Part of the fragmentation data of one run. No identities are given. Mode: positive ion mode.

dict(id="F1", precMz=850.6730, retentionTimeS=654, ms2=[(107.0462,1),(135.0033,1),(146.9833,1),(176.0727,1),(184.0749,1),(200.9460,1),(216.9219,1),(217.0103,1),(226.9287,1),(226.9541,2),(245.0088,1),(270.9847,1),(312.0526,1),(331.0922,1),(362.9303,1),(401.3391,1),(595.4556,1),(647.2039,1),(668.5151,1),(670.4891,1),(671.4886,1),(689.6503,1),(779.6643,1),(784.5883,1),(850.6722,100)])

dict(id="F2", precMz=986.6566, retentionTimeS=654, ms2=[(158.9632,6),(216.9260,6),(226.9084,8),(226.9524,17),(310.1768,4),(349.2592,3),(362.9184,3),(370.9482,3),(430.9006,4),(612.4651,3),(666.4975,3),(682.5258,4),(784.4989,3),(784.5918,4),(850.3812,3),(850.4150,4),(850.5109,11),(850.6723,100),(850.8584,4),(851.4089,4),(851.4775,4),(851.5580,7),(851.6812,65),(852.5281,7),(852.5724,6),(852.6877,21),(853.6721,5),(920.5492,4),(983.7258,4),(984.6884,5),(984.7811,3)])

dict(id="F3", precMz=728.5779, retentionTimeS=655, ms2=[(146.9839,5),(158.9611,7),(184.0706,11),(226.9449,8),(312.9955,4),(340.1131,4),(542.4902,19),(543.4927,7),(660.4124,7),(660.5878,100),(661.4435,4),(661.5887,62),(662.5983,22),(663.5726,6),(664.6157,4),(666.4501,5),(666.4887,6),(667.4798,5),(682.5125,4),(682.5624,6),(685.4345,23),(686.3826,4),(686.4326,11),(725.4179,4),(725.5538,6)])

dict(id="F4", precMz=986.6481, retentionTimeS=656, ms2=[(158.9616,8),(172.9782,3),(216.9200,9),(226.9478,17),(560.9894,3),(599.5015,3),(645.4662,2),(850.4058,3),(850.4898,4),(850.6761,100),(851.4417,3),(851.5245,6),(851.6750,52),(852.5766,5),(852.6876,17),(853.6952,4),(984.6237,3),(984.6848,5)])

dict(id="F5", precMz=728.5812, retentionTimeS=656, ms2=[(134.9983,2),(146.9847,7),(158.9703,3),(184.0723,8),(209.1023,2),(320.9090,2),(333.2664,2),(426.3320,2),(502.4911,3),(513.3868,2),(542.3815,2),(542.4822,10),(543.4244,2),(543.4872,5),(573.5128,2),(659.5892,2),(660.4016,3),(660.5903,100),(661.3196,3),(661.4896,5),(661.5887,41),(662.5864,31),(663.6001,5),(666.4755,7),(667.4521,3),(667.4938,3),(682.5700,3),(685.3381,3),(685.3852,5),(685.4556,8),(686.3831,3),(686.4255,3),(725.5576,6),(728.5898,3)])

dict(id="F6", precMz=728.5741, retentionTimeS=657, ms2=[(184.0715,9),(542.4849,6),(543.4828,5),(544.5049,3),(660.4056,3),(660.5908,100),(661.4411,3),(661.5980,45),(662.6030,24),(663.5929,5),(666.4485,5),(666.4905,7),(667.5091,2),(685.4366,5),(686.4340,5),(726.5786,2)])

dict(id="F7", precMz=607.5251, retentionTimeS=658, ms2=[(134.9838,6),(135.0035,23),(176.0729,9),(200.9526,25),(226.9487,5),(270.9738,5),(283.2493,15),(336.9257,5),(441.2761,7),(487.1913,5),(604.5532,9),(605.4828,6),(605.5653,7),(607.5203,100)])

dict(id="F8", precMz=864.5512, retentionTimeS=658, ms2=[(158.9130,5),(158.9642,98),(200.9573,5),(226.8538,5),(226.9141,8),(226.9490,100),(227.9473,5),(268.0925,4),(270.9753,5),(542.4810,8),(660.5663,20),(661.5897,10),(662.5943,10),(667.5062,6),(725.4355,5),(726.5243,5),(727.3516,5)])

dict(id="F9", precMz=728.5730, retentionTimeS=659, ms2=[(135.0034,2),(146.9852,3),(158.9684,2),(184.0289,2),(184.0750,9),(344.2574,2),(542.4520,3),(542.4902,10),(543.4414,3),(544.4845,3),(595.4851,2),(659.5394,2),(660.3601,2),(660.5878,100),(661.5956,47),(662.4951,2),(662.5854,27),(663.6039,8),(666.4514,3),(667.4869,2),(685.3882,3),(685.4366,8),(686.4170,4),(686.4672,2),(725.5479,2),(726.6800,2)])

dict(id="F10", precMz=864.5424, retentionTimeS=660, ms2=[(146.9808,4),(158.9628,100),(193.0708,6),(216.9138,4),(226.8977,5),(226.9484,95),(307.8976,4),(478.9121,4),(542.4767,5),(543.4951,4),(595.4963,4),(660.5916,19),(661.5717,9),(662.5704,9),(666.4916,5),(798.4174,4),(861.6666,4)])

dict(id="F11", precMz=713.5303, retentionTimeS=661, ms2=[(145.1086,5),(176.0718,5),(226.9532,9),(601.5192,5),(645.4429,8),(645.5437,100),(646.4012,9),(646.5546,29),(647.5519,13),(710.5556,9),(710.5988,16),(711.3815,6),(711.5961,6)])

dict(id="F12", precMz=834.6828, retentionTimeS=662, ms2=[(146.9852,20),(155.0563,4),(158.9492,5),(158.9700,9),(184.0745,9),(216.9192,5),(226.9542,54),(294.9396,14),(362.9273,15),(430.9113,10),(627.5294,5),(651.4107,4),(651.4431,4),(651.4908,5),(651.5319,7),(652.5109,8),(652.5927,11),(653.5747,9),(755.7017,5),(775.4886,5),(776.6116,8),(777.4667,5),(777.5425,7),(778.5564,6),(832.5471,5),(834.6813,100)])

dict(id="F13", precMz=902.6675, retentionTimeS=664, ms2=[(135.0082,8),(146.9741,6),(158.9663,28),(226.9496,61),(227.9537,9),(270.9725,24),(272.0198,6),(294.9272,8),(337.1420,6),(356.0374,8),(362.9164,21),(430.9041,9),(450.9791,12),(475.3246,6),(498.9167,6),(518.1692,6),(554.4402,6),(560.2715,7),(632.5137,7),(652.5895,8),(776.5652,12),(830.6154,6),(834.5374,8),(834.6882,100),(835.6735,45),(836.4581,6),(836.5670,9),(836.6689,13),(837.6287,7),(899.7174,7)])

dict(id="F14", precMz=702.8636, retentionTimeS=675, ms2=[(104.1081,3),(158.9649,40),(162.0512,2),(183.0677,2),(183.9973,2),(184.0315,4),(184.0718,28),(185.0788,5),(216.9194,3),(226.9503,100),(227.9565,4),(294.9394,10),(297.0078,2),(362.9198,7),(415.2823,2),(515.4520,3),(699.5912,2),(700.6169,3)])

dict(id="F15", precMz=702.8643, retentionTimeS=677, ms2=[(125.0078,2),(135.0042,3),(158.9650,30),(159.9700,3),(160.0324,2),(162.0349,2),(184.0742,37),(226.8745,3),(226.9494,100),(227.9442,3),(294.9062,3),(294.9404,6),(362.8908,2),(362.9327,4),(364.9951,2),(430.9213,3),(451.9644,2),(585.5286,2),(631.5762,3),(699.5766,4),(700.5929,3),(700.6261,3)])

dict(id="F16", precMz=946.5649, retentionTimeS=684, ms2=[(146.9751,16),(158.9632,38),(176.0667,6),(226.9496,100),(270.9780,16),(294.9398,11),(336.9248,7),(359.1600,5),(362.9186,6),(461.2495,5),(474.8907,6),(627.5254,10),(671.6204,6),(674.5890,19),(675.5850,6),(751.4589,5),(751.5400,8),(752.4987,6),(752.5527,6),(810.5121,5),(810.6087,32),(811.5468,6),(811.6060,7)])

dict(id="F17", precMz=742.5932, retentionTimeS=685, ms2=[(134.9689,5),(134.9981,8),(158.9544,4),(176.0576,4),(184.0136,4),(200.9519,10),(203.0996,3),(216.9028,4),(226.9435,8),(237.1134,3),(270.9382,3),(270.9710,14),(301.2129,5),(336.9148,6),(404.9499,5),(423.7504,3),(467.0052,3),(606.5461,7),(670.6248,7),(671.5202,4),(671.6011,12),(672.5631,4),(674.4378,5),(674.6039,100),(675.4771,7),(675.6014,46),(676.5214,5),(676.6070,21),(677.6240,4),(740.4747,6)])

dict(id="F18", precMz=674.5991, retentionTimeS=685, ms2=[(135.0018,12),(146.9812,5),(200.9509,30),(226.9458,9),(265.9191,5),(269.9868,6),(270.9729,7),(336.9215,6),(401.9276,5),(605.5425,7),(671.4144,5),(671.6050,29),(672.5891,11),(674.6046,100)])

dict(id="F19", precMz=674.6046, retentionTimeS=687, ms2=[(135.0097,3),(158.9456,4),(158.9668,7),(200.9507,7),(208.0535,4),(226.9517,6),(247.1955,3),(270.9778,5),(336.9219,3),(374.3015,3),(489.3474,4),(670.5065,4),(670.6056,5),(671.5685,13),(671.6201,31),(672.5308,4),(672.6216,11),(674.6083,100)])

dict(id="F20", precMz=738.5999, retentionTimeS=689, ms2=[(158.9655,9),(175.9599,3),(226.9355,6),(270.9725,6),(465.2291,3),(489.3619,5),(605.5374,3),(670.4221,5),(670.6149,100),(671.6150,66),(672.3552,3),(672.5552,4),(672.6208,18),(673.5757,3),(674.4914,7),(674.6045,53),(675.6050,6),(696.5769,3)])

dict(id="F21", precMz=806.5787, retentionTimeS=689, ms2=[(134.9997,10),(146.9831,20),(158.9638,3),(176.0590,3),(184.0391,6),(184.0712,22),(195.0834,3),(226.9558,15),(270.9784,4),(295.1403,3),(489.4126,4),(605.5280,3),(606.5058,3),(619.4741,4),(620.4789,4),(627.5342,8),(628.5098,4),(670.6060,100),(671.3564,4),(671.4242,5),(671.5281,4),(671.6155,51),(672.5381,5),(672.6132,13),(674.2598,4),(674.5455,13),(674.6054,52),(675.5996,8),(751.5196,6),(804.5692,5)])

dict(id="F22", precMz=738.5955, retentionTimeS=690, ms2=[(226.9520,3),(244.9810,2),(260.9257,2),(270.9812,3),(275.0372,2),(401.1904,2),(560.2217,2),(670.4044,2),(670.4634,8),(670.5124,12),(670.6089,100),(671.3828,3),(671.6107,36),(672.5756,6),(672.6129,12),(673.6196,3),(674.4741,5),(674.6077,30),(675.6139,5),(735.6022,2)])

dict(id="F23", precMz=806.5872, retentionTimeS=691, ms2=[(146.9808,19),(158.9602,4),(184.0698,27),(226.9536,8),(270.9600,4),(270.9755,4),(297.9853,3),(327.2299,3),(465.2368,3),(467.2433,3),(474.9247,5),(524.3146,3),(605.5335,4),(626.6019,4),(627.5331,8),(670.6115,100),(671.6187,44),(672.6167,13),(674.5366,12),(674.6108,41),(675.5922,6),(676.6042,3),(751.5089,6),(803.6968,3),(804.5627,3)])

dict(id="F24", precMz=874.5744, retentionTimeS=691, ms2=[(101.0765,4),(146.9758,12),(158.9621,98),(223.0868,5),(226.9497,100),(270.9816,11),(286.9710,6),(294.9590,5),(309.2830,5),(315.0128,5),(327.1621,5),(416.2464,4),(466.1546,5),(559.9094,5),(583.5054,4),(627.5396,8),(670.6062,18),(670.9419,4),(671.5602,9),(671.6132,9),(672.6256,6),(674.6258,5),(810.5627,8)])

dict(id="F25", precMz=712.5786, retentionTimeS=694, ms2=[(158.9696,3),(226.8963,3),(226.9525,10),(274.0962,3),(294.9337,4),(373.2181,4),(460.7724,3),(581.5175,3),(644.3664,3),(644.5977,100),(645.4341,5),(645.4957,9),(645.5991,61),(646.4470,3),(646.6099,11),(647.5751,3)])

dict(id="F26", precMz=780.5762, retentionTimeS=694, ms2=[(134.9989,3),(146.9828,13),(158.9651,5),(184.0737,34),(194.0009,3),(198.0886,3),(226.9476,6),(270.9836,3),(286.1826,3),(573.4706,3),(575.0155,3),(601.5041,4),(643.5417,3),(644.5959,100),(645.0706,3),(645.6057,36),(646.5919,11),(647.5623,3),(647.6212,3),(778.5452,3),(780.5699,5)])

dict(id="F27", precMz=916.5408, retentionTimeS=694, ms2=[(132.9910,3),(158.9618,33),(226.9520,100),(270.9798,5),(294.9378,15),(362.9130,4),(474.9530,3),(508.9311,3),(644.5995,14),(645.6033,16),(710.5479,4),(778.5396,7),(779.5426,3),(784.4832,3),(813.6226,3),(848.6855,4),(850.6311,4),(850.6902,8),(851.6738,4),(851.7285,4),(852.6909,4),(914.7449,3)])

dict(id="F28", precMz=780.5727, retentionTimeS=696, ms2=[(135.0083,3),(146.9799,12),(158.9597,10),(184.0719,10),(185.0761,3),(200.9401,3),(216.9209,4),(226.9534,8),(237.2233,4),(286.2555,3),(437.1859,3),(442.2254,4),(560.2695,4),(595.4470,5),(596.4822,5),(644.4641,5),(644.5972,100),(645.3990,3),(645.4557,3),(645.5970,55),(646.5977,7),(647.6096,4),(689.6243,3),(719.4748,3),(778.6249,4)])

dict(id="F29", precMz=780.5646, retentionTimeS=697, ms2=[(111.1138,3),(122.0998,3),(134.9942,4),(146.9474,3),(146.9811,5),(158.9478,4),(176.0774,3),(184.0309,4),(184.0682,19),(226.9482,8),(284.2645,3),(301.0817,3),(308.1310,3),(326.0146,3),(354.8931,3),(372.9707,3),(392.9380,3),(595.4612,6),(595.4975,4),(596.4811,3),(597.4529,3),(641.4616,3),(644.4891,10),(644.5890,100),(645.5027,9),(645.5938,42),(646.4958,6),(646.5907,15),(778.4258,4),(778.5579,4)])

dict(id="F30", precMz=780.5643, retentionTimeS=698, ms2=[(135.0018,7),(135.1143,4),(146.9817,11),(147.9846,4),(158.9635,5),(184.0725,21),(185.0847,4),(226.9504,17),(227.9588,5),(255.9861,4),(352.9053,4),(355.9590,4),(406.9504,4),(575.5189,4),(595.4774,9),(644.3422,4),(644.3883,5),(644.4238,5),(644.4843,8),(644.5938,100),(645.5040,10),(645.5943,41),(646.6061,13),(719.4578,4),(778.5372,11)])

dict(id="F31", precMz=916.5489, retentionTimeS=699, ms2=[(134.9969,5),(146.9666,6),(146.9831,12),(158.9627,64),(197.0381,4),(226.9505,100),(227.9572,6),(265.9498,5),(294.9245,8),(362.9280,6),(371.1686,5),(372.8932,5),(498.8956,7),(627.5231,4),(644.4819,5),(644.5934,11),(645.4336,5),(645.6016,8),(725.5693,6),(778.5544,5),(783.5805,5),(784.5123,5),(850.6205,5),(850.6718,6),(851.7047,7),(852.6975,5)])

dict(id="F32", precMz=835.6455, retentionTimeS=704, ms2=[(135.0052,4),(146.9824,6),(158.9613,14),(175.0348,6),(184.0676,8),(226.9497,100),(270.9784,5),(294.9359,10),(301.2087,5),(357.0149,3),(362.9232,24),(430.8510,6),(430.9122,23),(431.9160,4),(505.1448,3),(507.2629,4),(560.2627,3),(561.2735,3),(612.5865,3),(629.5386,4),(649.4948,4),(651.4856,5),(652.4951,3),(652.5656,10),(652.6146,7),(653.5418,4),(653.6211,5),(702.9249,3),(776.5441,6),(776.6039,5),(777.4923,4),(777.6047,4),(835.6494,6)])

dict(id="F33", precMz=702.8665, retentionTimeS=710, ms2=[(158.9642,28),(162.0545,3),(184.0703,21),(226.9496,100),(227.9561,6),(228.9559,2),(294.9397,11),(362.9225,5),(430.9149,9),(700.6277,3)])

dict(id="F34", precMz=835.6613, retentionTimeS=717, ms2=[(134.9971,6),(146.9807,5),(158.9625,16),(167.9897,3),(184.0550,4),(184.0709,4),(226.9478,100),(268.9560,2),(270.9709,6),(289.9008,3),(294.9431,10),(362.8595,3),(362.9281,26),(363.9108,3),(382.0465,3),(430.8551,3),(430.9005,9),(474.9167,3),(498.0902,3),(498.8322,3),(498.8767,5),(498.9095,5),(628.4650,3),(652.5981,12),(653.5728,3),(653.6094,5),(709.4890,3),(775.5032,4),(776.5279,3),(776.5860,10),(777.5527,5),(777.6359,3),(833.6287,2),(835.6618,5)])

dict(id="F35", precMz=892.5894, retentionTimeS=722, ms2=[(146.9791,12),(158.9264,6),(158.9653,68),(175.9961,5),(226.9509,100),(227.9475,7),(270.9881,7),(281.0008,7),(294.9367,9),(308.1359,6),(352.8907,10),(362.8841,5),(362.9167,10),(416.9686,10),(420.8653,5),(422.2052,5),(430.8897,5),(443.2729,6),(533.1546,6),(640.5008,8),(642.5315,6),(645.4824,15),(688.5031,6),(688.5681,7),(688.6323,16),(689.5552,6),(689.6668,6),(890.5087,6)])

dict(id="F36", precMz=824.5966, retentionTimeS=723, ms2=[(135.0037,5),(146.9757,17),(158.9618,10),(184.0729,20),(185.0772,4),(200.9486,6),(216.8799,4),(226.9036,5),(226.9507,36),(227.9567,6),(270.9646,4),(352.8832,5),(362.9245,8),(398.0665,4),(416.9399,4),(486.9482,6),(533.0449,4),(560.2731,8),(639.4892,9),(640.4679,10),(640.5335,5),(641.4823,5),(642.5176,6),(645.4880,8),(688.6100,100),(689.6241,48),(690.5605,8),(690.6191,15),(763.5089,6),(764.4889,4),(765.4416,6)])

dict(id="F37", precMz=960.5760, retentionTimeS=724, ms2=[(135.0002,10),(157.9979,4),(158.9636,36),(226.9503,100),(227.9382,4),(228.1662,4),(246.0494,3),(270.0015,3),(270.9701,13),(277.1976,3),(294.9233,8),(294.9412,13),(311.0325,3),(352.8921,5),(362.9360,5),(420.8635,3),(430.9141,7),(436.3048,3),(474.9404,4),(486.8994,3),(515.1285,4),(550.0353,4),(688.6117,8),(688.6553,5),(689.6544,4),(690.6381,4),(754.5263,3),(765.4473,4),(795.4285,3),(822.5045,4),(834.5658,3)])

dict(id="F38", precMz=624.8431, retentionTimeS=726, ms2=[(148.9326,4),(158.9628,24),(200.9406,6),(216.0739,4),(216.9238,28),(218.9120,4),(226.9521,44),(266.2891,4),(268.9946,4),(269.9424,8),(284.2969,4),(287.0453,4),(294.9277,6),(311.2851,5),(329.9775,4),(331.9465,4),(348.9213,4),(351.9509,6),(393.9649,5),(411.9212,4),(415.9296,5),(455.9838,5),(477.9969,6),(539.9898,18),(557.9633,4),(558.0095,11),(558.2324,5),(560.2089,11),(560.2641,13),(561.2713,4),(607.6252,4),(621.8809,10),(621.9556,12),(622.0295,100),(622.9284,7),(623.0142,15)])

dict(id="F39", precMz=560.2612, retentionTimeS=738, ms2=[(104.0922,1),(146.9785,2),(158.9667,1),(168.9551,2),(169.9852,3),(184.0688,1),(197.9646,1),(216.9298,1),(221.9182,1),(226.9558,3),(271.8954,1),(289.8427,1),(290.9137,1),(320.8712,1),(340.2140,1),(558.2386,1),(560.2600,100)])

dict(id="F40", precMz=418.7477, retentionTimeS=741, ms2=[(124.9980,22),(146.9753,6),(149.0099,9),(163.0152,52),(166.9990,8),(175.0131,9),(178.9745,12),(179.0239,7),(181.0201,14),(184.0730,78),(185.0157,8),(187.0039,13),(189.0035,8),(191.0304,8),(197.0031,6),(199.0129,6),(201.0119,7),(203.0261,13),(209.0137,6),(209.0320,7),(211.0254,7),(213.0239,9),(223.0238,8),(227.0334,13),(229.0123,7),(229.0393,13),(231.0803,7),(239.0414,7),(265.0737,7),(294.0777,7),(341.1502,9),(357.1516,24),(358.1703,15),(359.0954,10),(359.1638,100),(360.1686,22)])

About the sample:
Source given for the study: animalia
Mass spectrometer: maXis
Preparation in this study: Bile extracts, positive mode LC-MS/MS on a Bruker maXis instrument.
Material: bile
Method: positive mode LC-MS/MS, maXis
Title: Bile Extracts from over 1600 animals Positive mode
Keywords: Bile Acids, Animals, Bile Salts
